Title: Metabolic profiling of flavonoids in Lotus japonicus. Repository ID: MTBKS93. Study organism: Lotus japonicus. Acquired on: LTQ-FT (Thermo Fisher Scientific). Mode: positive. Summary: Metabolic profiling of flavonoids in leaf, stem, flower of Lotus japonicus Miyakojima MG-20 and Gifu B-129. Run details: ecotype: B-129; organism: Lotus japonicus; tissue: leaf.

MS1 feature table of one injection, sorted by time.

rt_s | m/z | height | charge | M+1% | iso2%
877 | 619.1524 | 1.6e4 | - | - | -
877 | 633.1676 | 1.5e4 | - | - | -
879 | 271.1877 | 1.1e4 | - | - | -
880 | 916.3139 | 2.0e4 | 1 | 34 | -
883 | 308.0004 | 1.2e4 | 1 | 18 | 103
883 | 649.2181 | 8.5e3 | 1 | 32 | -
884 | 666.2445 | 1.4e4 | 1 | 31 | -
884 | 671.1999 | 1.1e4 | 1 | 31 | -
888 | 235.1802 | 1.0e4 | 1 | 21 | -
889 | 249.2058 | 1.2e4 | 1 | 20 | -
895 | 235.1803 | 1.2e4 | - | - | -
895 | 309.9974 | 1.2e4 | - | - | -
900 | 308.0004 | 1.2e4 | - | - | -
901 | 321.0986 | 2.4e4 | 2 | 32 | -
902 | 271.1877 | 1.0e4 | - | - | -
912 | 321.6000 | 2.7e4 | - | - | -
912 | 249.2058 | 1.3e4 | - | - | -
913 | 814.9867 | 9.0e3 | - | - | -
914 | 275.1099 | 1.2e4 | - | - | -
915 | 527.2307 | 1.2e4 | - | - | -
915 | 816.9838 | 9.1e3 | - | - | -
915 | 505.2488 | 7.6e3 | - | - | -
917 | 376.0379 | 2.2e4 | - | - | -
917 | 308.0004 | 1.5e4 | - | - | -
917 | 249.2057 | 1.5e4 | 1 | 13 | -
917 | 235.1803 | 1.4e4 | - | - | -
918 | 271.1878 | 1.2e4 | - | - | -
918 | 466.1323 | 9.7e3 | - | - | -
918 | 1140.6524 | 7.8e3 | - | - | -
919 | 378.0349 | 1.8e4 | - | - | -
922 | 446.1511 | 9.4e3 | - | - | -
923 | 512.1475 | 2.4e4 | 1 | 20 | -
923 | 679.1370 | 2.3e4 | 1 | 19 | -
923 | 284.0983 | 1.3e4 | - | - | -
924 | 695.1093 | 1.5e4 | 1 | 22 | -
924 | 213.7295 | 1.3e4 | 3 | 34 | -
924 | 552.1424 | 9.8e3 | - | - | -
924 | 340.0722 | 8.9e3 | - | - | -
924 | 1303.3516 | 8.2e3 | 1 | 63 | -
925 | 453.1591 | 2.3e4 | 2 | 38 | -
